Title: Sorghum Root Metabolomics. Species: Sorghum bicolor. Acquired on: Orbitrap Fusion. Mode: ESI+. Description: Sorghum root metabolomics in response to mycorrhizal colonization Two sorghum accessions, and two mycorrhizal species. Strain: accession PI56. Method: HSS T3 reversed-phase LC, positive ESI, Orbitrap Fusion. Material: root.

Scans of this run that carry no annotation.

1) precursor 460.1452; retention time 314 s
(177.9004,32) (212.0922,75) (213.0937,100) (315.1041,51)

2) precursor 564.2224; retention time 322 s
(84.0224,3) (115.0854,3) (160.0054,4) (193.9038,4) (198.0212,100) (213.1296,4) (226.0889,4) (252.0680,13) (270.0788,54) (300.3625,3) (313.8434,3) (317.8352,4) (384.1567,6) (402.1691,6) (476.5509,3)

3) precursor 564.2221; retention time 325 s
(115.0863,4) (116.0704,4) (133.0968,6) (160.0058,5) (198.0217,100) (244.0995,3) (252.0684,12) (270.0791,44) (384.1590,6) (402.1690,5)

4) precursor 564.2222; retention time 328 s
(115.0858,5) (116.0700,5) (133.0965,6) (160.0058,7) (198.0002,2) (198.0215,100) (226.0892,3) (244.0992,3) (252.0688,11) (270.0791,52) (294.0893,3) (384.1577,6) (402.1695,4)

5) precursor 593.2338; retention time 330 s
(96.1181,3) (146.0594,9) (155.0699,9) (188.0703,94) (205.0970,9) (227.0909,19) (269.0474,5) (269.0804,100)

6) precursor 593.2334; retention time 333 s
(146.0597,9) (155.0699,12) (159.0908,2) (181.0489,4) (188.0704,100) (189.0744,2) (205.0968,8) (209.0811,4) (227.0912,21) (269.0810,56) (585.8619,2)

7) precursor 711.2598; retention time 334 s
(133.5056,3) (146.0594,9) (148.5121,4) (154.4583,3) (173.4839,4) (173.5123,14) (188.0701,100) (205.0966,10) (238.4158,3)

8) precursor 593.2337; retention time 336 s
(146.0596,12) (155.0701,10) (181.0488,4) (188.0704,100) (205.0971,8) (209.0800,3) (227.0912,15) (269.0809,43)

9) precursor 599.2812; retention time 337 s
(81.0687,3) (133.1010,4) (146.0603,9) (164.0610,3) (169.1220,3) (188.0703,100) (197.1166,8) (205.0968,15) (260.2021,3) (281.9886,3) (331.0608,3) (365.1052,4)

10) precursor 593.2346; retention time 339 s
(118.0652,2) (146.0596,9) (155.0699,10) (159.0916,3) (181.0491,3) (188.0702,100) (205.0969,9) (209.0810,4) (227.0908,17) (269.0803,47)

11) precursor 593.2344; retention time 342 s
(146.0594,11) (155.0696,8) (181.0491,3) (188.0701,100) (205.0966,8) (209.0803,3) (227.0908,15) (269.0804,33)

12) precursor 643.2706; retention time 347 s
(88.0310,4) (116.9112,5) (142.0052,5) (146.0600,7) (188.0699,100) (205.0965,12) (257.0565,5)

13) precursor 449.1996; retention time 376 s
(135.0186,5) (167.8168,5) (287.0549,6) (437.8904,6) (439.1094,5) (449.1985,100)

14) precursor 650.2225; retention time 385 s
(133.0968,9) (160.0059,7) (197.0670,6) (198.0213,100) (252.0687,19) (270.0789,68) (282.0635,6) (384.1599,11) (402.1668,10)

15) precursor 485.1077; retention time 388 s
(96.0019,2) (117.1135,3) (215.1373,3) (323.0544,100)

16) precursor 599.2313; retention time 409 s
(120.0204,5) (139.0386,16) (149.0588,11) (365.1050,100)

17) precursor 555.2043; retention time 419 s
(105.0862,3) (153.2000,3) (184.1187,3) (204.0869,7) (216.0873,53) (230.1024,6) (240.0872,7) (246.0990,6) (258.1004,3) (300.1088,100) (300.1483,4) (308.7900,3) (333.1297,7) (348.2329,3) (361.1255,6) (393.1523,20) (404.1028,3)

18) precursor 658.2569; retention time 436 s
(136.0611,25) (167.9738,4) (202.1083,19) (220.1187,100) (481.0043,4) (526.2153,12)

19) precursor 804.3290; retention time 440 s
(85.0280,4) (86.1078,3) (121.0644,5) (136.9060,4) (142.0853,3) (145.0491,6) (149.0593,52) (177.0543,13) (181.0854,88) (188.0892,6) (193.0854,13) (209.0803,100) (224.1112,6) (496.4053,4)

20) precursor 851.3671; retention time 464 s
(100.9921,4) (108.9267,4) (110.1348,4) (173.1320,8) (191.1406,5) (203.0519,100) (209.1524,5) (393.1879,38) (437.1779,54) (448.0276,4) (515.6838,5)

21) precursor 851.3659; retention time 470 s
(173.1322,5) (191.1430,5) (203.0524,100) (393.1880,41) (437.1783,48)

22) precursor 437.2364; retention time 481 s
(139.0384,12) (149.0590,8) (322.0182,5) (331.3373,4) (380.6857,4) (422.2274,4) (437.2351,100)

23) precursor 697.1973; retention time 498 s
(121.0285,100) (194.1729,5) (269.0815,7) (287.0562,14) (287.0922,11) (337.6667,5) (389.4312,5) (402.3917,4) (449.1049,6)

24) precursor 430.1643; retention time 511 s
(98.0594,8) (160.0056,34) (180.0103,3) (182.0265,6) (198.0213,100) (210.0211,2) (214.0529,6) (252.0684,10) (270.0795,3)

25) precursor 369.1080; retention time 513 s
(91.0540,10) (103.0674,4) (104.0324,4) (145.0277,7) (175.0380,9) (177.0539,9) (207.0645,9) (229.9013,5) (254.0810,29) (266.0808,71) (280.0608,19) (280.0971,14) (306.0753,6) (310.0712,14) (323.1024,7) (325.1190,6) (329.7992,4) (352.0813,100) (369.1078,41)

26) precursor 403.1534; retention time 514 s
(160.0058,48) (161.9209,2) (167.0705,2) (170.0267,2) (180.0124,4) (182.0273,4) (198.0004,3) (198.0216,100) (198.0432,3) (214.0525,5) (227.7717,2) (247.9575,2) (252.0695,5) (268.3219,2) (270.0788,6)

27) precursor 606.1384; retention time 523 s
(121.0276,23) (145.0597,3) (236.0376,6) (281.0446,6) (314.9886,2) (315.0317,100) (317.0475,6) (339.0635,7) (356.0591,2) (427.0606,4) (459.0831,3) (588.1297,2)

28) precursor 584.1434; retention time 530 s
(85.0281,3) (153.0175,13) (177.0542,6) (181.0318,2) (208.0416,5) (209.0259,9) (254.0476,100) (270.0778,3) (288.0513,4)

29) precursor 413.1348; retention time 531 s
(100.0539,5) (104.1231,6) (131.0489,8) (131.1385,5) (165.0560,5) (235.0752,9) (251.0701,8) (265.0858,7) (267.1012,8) (281.0804,100) (283.0964,10) (293.0804,16) (298.1075,17)

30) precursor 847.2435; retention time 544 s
(523.1382,100) (685.0539,2) (685.1915,94) (685.3273,3)

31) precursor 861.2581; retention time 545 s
(173.5095,15) (537.1536,100) (699.2057,19)

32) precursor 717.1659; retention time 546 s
(206.0442,9) (337.0815,100) (345.3722,2) (365.0765,99) (393.0943,25) (555.1497,12)

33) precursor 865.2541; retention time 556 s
(117.1284,4) (121.0278,53) (125.8394,3) (128.9461,3) (153.0540,100) (177.0547,3) (269.0802,60) (273.0752,66) (278.0299,3) (281.0809,16) (389.1030,5) (541.1505,18)

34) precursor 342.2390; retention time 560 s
(87.0551,3) (95.0853,3) (175.1476,3) (192.1742,5) (193.1583,3) (208.1696,3) (210.1849,70) (220.1691,4) (222.1850,6) (227.2117,2) (228.1956,5) (234.1849,16) (236.2006,18) (238.1801,4) (239.2111,3) (253.2272,4) (261.1962,4) (262.1798,100) (264.1960,3) (266.1750,5) (279.2068,5) (280.1905,6)

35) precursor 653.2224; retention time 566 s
(109.0291,3) (137.0594,38) (151.0387,100) (161.0596,13) (169.0494,7) (175.0752,21) (181.0495,15) (187.0754,6) (199.0755,6) (219.0802,3) (247.0758,5) (251.1069,20) (259.0763,3) (263.1076,5) (279.1024,15) (291.1028,20) (292.1098,4) (295.0826,5) (308.1056,3) (311.1288,15) (323.1289,8) (331.0823,19)

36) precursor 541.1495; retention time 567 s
(121.0279,9) (252.0780,5) (267.0647,11) (268.0727,23) (269.0801,10) (285.0753,79) (295.0962,83) (296.0662,4) (356.7101,4) (373.0699,12) (374.0779,31) (375.0854,10) (405.0978,11) (415.1174,20) (421.0930,4) (451.0800,4) (458.7936,3) (509.1222,22) (541.1490,100)

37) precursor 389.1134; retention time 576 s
(269.0806,13) (283.0976,5) (293.0809,7) (321.0767,9) (334.1078,5) (346.0934,13) (359.1026,19) (361.1179,59) (389.1129,100)

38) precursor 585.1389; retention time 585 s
(121.0281,4) (200.7611,2) (269.0800,64) (295.0590,4) (295.0957,42) (318.0858,4) (333.8192,2) (363.0874,2) (373.0701,9) (377.1048,3) (388.0974,3) (389.1045,4) (390.0747,4) (391.0814,5) (403.1156,7) (405.0963,100) (405.1583,3) (415.1173,10) (455.1125,5) (491.1106,5) (523.1375,13) (541.1463,6)

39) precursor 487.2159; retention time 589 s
(263.1620,4) (325.0699,4) (325.1153,5) (325.1619,100) (325.2056,4) (487.2158,4)

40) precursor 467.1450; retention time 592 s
(175.1479,2) (201.0871,5) (255.0648,21) (267.0321,4) (267.0648,100) (267.0987,3) (270.1064,2) (295.0967,3) (421.3174,2) (423.2007,2)

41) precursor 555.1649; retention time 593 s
(121.0278,9) (150.1811,2) (255.0657,3) (263.3305,2) (267.0659,7) (268.0726,25) (269.0802,25) (285.0762,5) (295.0587,5) (295.0960,87) (299.0910,85) (373.0685,4) (387.0857,13) (388.0938,23) (389.1045,4) (401.0637,4) (403.1184,3) (415.1164,16) (419.1131,12) (492.7315,2) (523.1375,14) (555.1639,100)

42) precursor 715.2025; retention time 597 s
(217.2061,2) (538.1248,2) (551.1308,2) (553.1483,100) (629.0288,3) (657.1172,2) (715.2000,19)

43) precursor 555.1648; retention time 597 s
(121.0279,11) (252.0770,4) (267.0646,7) (268.0727,26) (269.0805,23) (295.0586,5) (295.0961,98) (299.0910,93) (373.0683,5) (387.0861,23) (388.0940,34) (389.1013,6) (391.0799,6) (403.1178,14) (415.1174,21) (419.1138,11) (505.0812,3) (506.0893,18) (507.0999,7) (523.1385,23) (537.1124,7) (555.1661,100)

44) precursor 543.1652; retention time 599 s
(117.0409,5) (157.1139,4) (255.0655,13) (257.0807,19) (269.0805,100) (295.0961,35) (389.1017,16) (407.1124,33) (415.1181,5) (437.1141,4)

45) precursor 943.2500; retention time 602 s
(153.0180,100) (177.0182,7) (179.0334,6) (191.0337,19) (195.0286,10) (219.0291,21) (249.0394,5) (261.0396,10) (279.0506,7) (297.0622,7) (315.0860,4) (341.1030,24) (367.0814,4) (374.8073,3) (432.9434,2) (449.1290,5) (493.1165,9) (517.1138,10) (601.1368,33) (625.1423,4) (667.1451,3) (679.1458,5)

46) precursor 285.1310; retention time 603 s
(199.0925,2) (225.0912,2) (242.0571,5) (267.0669,4) (270.0516,12) (273.1364,2) (285.1304,100)

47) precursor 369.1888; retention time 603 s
(121.0278,100) (147.0432,3) (175.0384,11) (204.0651,13) (207.0647,9) (232.0599,25) (249.0865,34) (310.0706,8) (369.1877,2)

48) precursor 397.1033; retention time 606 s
(161.0467,4) (177.2063,2) (178.0497,100) (206.0446,74) (206.0669,3) (291.0747,4) (319.0703,9) (337.0814,95) (365.0742,3)

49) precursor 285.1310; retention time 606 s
(227.1041,5) (242.0571,16) (267.0652,11) (270.0521,26) (285.1306,100)

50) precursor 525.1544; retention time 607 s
(88.9642,4) (121.0283,7) (200.8103,3) (251.9231,5) (255.0644,17) (269.0814,11) (285.0749,41) (405.0974,5) (525.1533,100)

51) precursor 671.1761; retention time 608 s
(119.9067,3) (169.8878,4) (242.8528,4) (338.8627,4) (509.1226,100) (671.1750,34)

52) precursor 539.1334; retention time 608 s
(87.0081,7) (121.0271,7) (128.9886,6) (178.8983,7) (203.1440,7) (257.8181,7) (269.0803,57) (271.0591,21) (392.2594,7) (395.2089,15) (399.0849,31) (414.1093,80) (419.1110,24) (477.2458,100) (479.2216,9) (521.1221,33) (521.2318,11)

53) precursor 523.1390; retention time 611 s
(99.1132,4) (255.0649,26) (269.0805,86) (383.0916,51) (398.1151,100) (403.0825,11) (477.1043,5) (500.2834,5) (505.0924,6)

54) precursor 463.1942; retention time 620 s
(173.0956,3) (191.1049,2) (301.0677,31) (463.1889,100)

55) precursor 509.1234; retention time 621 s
(255.0648,100) (271.0599,13) (371.0902,10) (373.0708,3) (374.0772,2) (383.0916,26) (384.0990,49) (389.1027,5) (399.4214,2) (509.1236,22)

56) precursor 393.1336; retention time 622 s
(273.2279,6) (293.0778,5) (319.8488,5) (393.1327,100)

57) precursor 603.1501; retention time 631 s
(86.9800,4) (121.0278,100) (153.0172,5) (285.0748,14) (295.0955,5) (299.0920,9) (313.0713,4) (327.0847,8) (405.0969,8) (419.1143,10) (462.8596,4)

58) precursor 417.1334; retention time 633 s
(255.0647,15) (269.0805,4) (281.0805,100) (417.1332,7)

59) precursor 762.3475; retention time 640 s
(93.0690,3) (107.0849,3) (135.1158,3) (152.8130,3) (220.8198,3) (224.1095,4) (231.0425,5) (242.1201,34) (252.1052,4) (275.2000,10) (307.1747,3) (324.1988,4) (332.2056,5) (333.1854,3) (344.1392,55) (345.1467,9) (350.2140,28) (368.0435,3) (407.2330,6) (453.2409,100) (525.2656,6)

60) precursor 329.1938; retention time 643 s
(103.7694,6) (104.8873,5) (147.7471,6) (173.4996,10) (173.5169,11) (195.0282,22) (329.1930,100)
